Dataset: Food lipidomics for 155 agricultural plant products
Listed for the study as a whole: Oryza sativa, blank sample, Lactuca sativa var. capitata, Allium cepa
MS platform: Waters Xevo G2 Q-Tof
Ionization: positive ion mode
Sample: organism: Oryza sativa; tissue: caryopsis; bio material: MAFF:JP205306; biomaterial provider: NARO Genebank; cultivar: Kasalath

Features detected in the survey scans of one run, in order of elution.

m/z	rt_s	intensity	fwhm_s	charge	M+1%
195.0981	74	6.1e2	4	-	-
311.2960	74	1.1e3	7	-	-
279.1965	74	6.4e2	2	-	-
279.2302	74	6.2e2	5	-	-
183.1424	74	5.9e2	3	-	-
123.0809	75	1.5e3	15	-	-
181.1247	75	9.8e2	2	-	-
197.1162	75	8.6e2	5	-	-
119.0850	75	6.9e2	4	-	-
255.1245	75	6.3e2	9	-	-
119.0904	75	7.4e2	4	-	-
241.2176	75	6.3e2	2	-	-
139.0763	75	7.0e2	4	-	-
255.1951	75	6.7e2	3	-	-
277.2088	76	7.0e2	1	-	-
265.1453	76	6.7e2	8	-	-
260.1573	76	1.4e3	3	-	-
274.1670	76	1.0e3	9	-	-
197.1542	76	8.3e2	5	-	-
269.2516	76	1.4e3	1	1	24
271.1515	76	7.3e2	4	-	-
195.1426	76	7.1e2	4	-	-
246.1739	76	6.9e2	6	-	-
272.1543	76	5.9e2	3	-	-
170.1303	77	1.4e3	11	-	-
245.1385	77	1.1e3	3	-	-
181.1220	77	7.2e2	11	-	-
137.0997	77	7.1e2	2	-	-
247.2275	77	6.9e2	3	-	-
181.0857	77	9.8e2	1	-	-
288.1778	77	7.9e2	5	-	-
127.0764	77	6.5e2	18	-	-
309.1746	77	6.3e2	2	-	-
187.0991	77	6.3e2	3	-	-
181.1255	77	5.9e2	2	-	-
280.2631	78	1.7e3	6	-	-
188.9594	78	1.4e3	12	-	-
260.1520	78	1.2e3	2	-	-
223.1308	78	6.3e2	2	-	-
213.1134	78	1.6e3	6	-	-
259.1902	78	1.4e3	6	-	-
391.2801	78	8.8e2	3	-	-
255.1580	78	1.5e3	7	-	-
151.0976	78	6.1e2	11	-	-
255.1217	78	6.0e2	4	-	-
130.1574	78	1.1e3	2	-	-
255.1615	78	1.1e3	3	-	-
245.1339	78	8.5e2	6	-	-
189.1151	78	6.0e2	5	-	-
241.1374	79	7.1e2	4	-	-
253.1839	79	6.8e2	4	-	-
150.0310	79	6.4e2	5	-	-
167.1078	79	1.2e3	20	-	-
301.1481	79	8.4e2	5	-	-
225.1502	79	8.3e2	8	-	-
257.1373	79	7.8e2	6	-	-
185.1196	80	1.1e3	13	-	-
253.1447	80	9.6e2	5	-	-
211.0995	80	9.3e2	4	-	-
193.1251	80	7.2e2	8	-	-
169.1254	80	6.8e2	8	-	-
251.1852	81	1.5e3	3	-	-
111.0804	81	7.9e2	4	-	-
195.1369	81	6.9e2	6	-	-
260.1483	81	1.1e3	15	-	-
490.2950	81	1.0e3	3	-	-
288.1863	81	9.4e2	7	-	-
311.2913	81	8.8e2	3	-	-
304.1767	81	6.3e2	9	-	-
251.1314	81	6.1e2	6	-	-
288.1706	82	1.6e3	5	-	-
201.1116	82	1.1e3	14	-	-
195.1019	82	7.6e2	3	-	-
269.1756	82	7.6e2	6	-	-
229.1076	82	6.5e2	11	-	-
109.1017	82	6.5e2	7	-	-
213.1088	83	1.1e3	3	-	-
185.0813	83	9.0e2	12	-	-
197.1153	83	8.3e2	5	-	-
384.3098	83	6.6e2	5	-	-
213.1434	83	1.1e3	4	-	-
225.1117	83	1.0e3	7	-	-
215.1315	83	9.0e2	4	-	-
151.0953	83	5.9e2	5	-	-
239.1264	84	1.2e3	7	-	-
316.1735	84	7.3e2	3	-	-
283.1832	84	6.4e2	4	-	-
165.0896	84	6.2e2	3	-	-
512.3383	84	1.0e3	3	-	-
255.1932	84	8.0e2	4	-	-
271.1924	84	6.9e2	9	-	-
244.1539	85	9.8e2	11	-	-
288.1796	85	8.2e2	3	-	-
195.0980	85	7.5e2	3	-	-
139.1126	85	7.0e2	4	-	-
183.1344	85	6.1e2	3	-	-
283.1559	85	6.8e2	3	-	-
188.9571	86	1.0e3	8	-	-
426.2755	86	6.8e2	3	-	-
239.1618	86	6.4e2	5	-	-
213.1515	86	6.2e2	2	-	-
195.1400	86	1.1e3	5	-	-
391.2842	86	9.6e2	9	-	-
171.1049	86	8.2e2	4	-	-
101.0599	86	7.8e2	3	-	-
197.1515	86	6.0e2	4	-	-
311.2956	86	1.4e3	4	-	-
213.1191	86	1.3e3	2	-	-
426.2640	86	1.3e3	2	-	-
267.1546	86	1.2e3	4	-	-
141.0944	86	1.1e3	3	-	-
267.1268	86	7.7e2	5	-	-
271.1552	86	6.2e2	5	-	-
255.1606	87	1.5e3	3	-	-
199.1693	87	8.9e2	5	-	-
275.2568	87	7.3e2	2	-	-
241.2176	87	7.0e2	6	-	-
293.1725	87	6.9e2	3	-	-
251.1833	87	1.1e3	15	-	-
227.0953	87	1.1e3	3	-	-
171.1483	87	1.1e3	13	-	-
274.1681	87	1.0e3	6	-	-
253.1415	87	9.3e2	13	-	-
179.1078	87	8.7e2	7	-	-
255.1960	87	6.3e2	3	-	-
253.1815	88	7.7e2	5	-	-
244.1608	88	7.6e2	2	-	-
403.2270	88	6.4e2	6	-	-
248.1523	88	6.1e2	4	-	-
197.1554	88	5.9e2	15	-	-
227.2008	88	9.8e2	13	-	-
245.1366	88	7.2e2	10	-	-
288.1816	89	1.1e3	2	-	-
146.9720	89	1.0e3	4	-	-
185.1207	89	9.4e2	8	-	-
285.1724	89	7.8e2	3	-	-
239.1252	89	7.6e2	4	-	-
246.1743	89	9.3e2	5	-	-
261.2349	89	8.7e2	4	-	-
157.0861	90	1.5e3	19	-	-
211.0981	90	9.9e2	3	-	-
267.1499	90	9.7e2	6	-	-
319.2256	90	7.4e2	6	-	-
187.1020	90	6.1e2	4	-	-
253.1371	91	7.9e2	5	-	-
101.0613	91	7.4e2	3	-	-
121.1005	91	7.1e2	3	-	-
255.1253	91	6.9e2	12	-	-
241.1416	91	6.9e2	6	-	-
213.1128	91	1.3e3	10	-	-
255.1595	91	1.3e3	13	-	-
139.0492	91	1.0e3	9	-	-
167.1044	91	1.0e3	5	-	-
494.3176	91	8.0e2	7	-	-
215.1650	91	7.0e2	3	-	-
269.2075	92	9.5e2	3	-	-
225.1473	92	7.8e2	7	-	-
199.1689	92	6.0e2	2	-	-
488.2860	93	1.1e3	3	-	-
213.1487	93	8.5e2	13	-	-
183.1360	93	8.5e2	3	-	-
150.0270	93	6.1e2	7	-	-
269.2461	94	1.7e3	10	-	-
269.1372	94	1.1e3	15	-	-
370.3341	94	1.1e3	3	-	-
185.1160	94	1.0e3	4	-	-
280.1683	94	9.8e2	2	-	-
304.1717	94	7.8e2	10	-	-
169.1209	94	7.7e2	6	-	-
246.1673	94	7.3e2	5	-	-
271.1526	94	6.9e2	5	-	-
139.1109	94	6.7e2	4	-	-
614.4819	94	6.2e2	4	-	-
239.1674	94	6.2e2	6	-	-
179.1044	94	7.2e2	4	-	-
111.0775	94	6.5e2	5	-	-
153.0894	94	5.9e2	3	-	-
225.1090	95	1.0e3	9	-	-
299.2571	95	8.8e2	5	-	-
181.0848	96	8.9e2	5	-	-
165.0910	96	6.2e2	6	-	-
275.2574	96	6.2e2	7	-	-
321.2409	97	8.1e2	3	-	-
193.1226	97	6.5e2	8	-	-
170.1225	97	1.7e3	4	-	-
281.2478	97	9.5e2	10	-	-
251.1605	97	6.2e2	5	-	-
197.1521	97	6.1e2	8	-	-
230.1426	97	6.0e2	6	-	-
328.2836	98	7.1e2	5	-	-
243.1238	98	6.3e2	4	-	-
229.1444	98	1.1e3	15	-	-
229.1022	98	8.5e2	5	-	-
280.1570	98	7.5e2	4	-	-
227.2013	99	1.3e3	9	-	-
283.1516	99	7.8e2	10	-	-
228.2010	99	1.4e3	6	-	-
157.0808	99	1.2e3	6	-	-
244.1541	99	9.6e2	6	-	-
123.0846	99	7.2e2	3	-	-
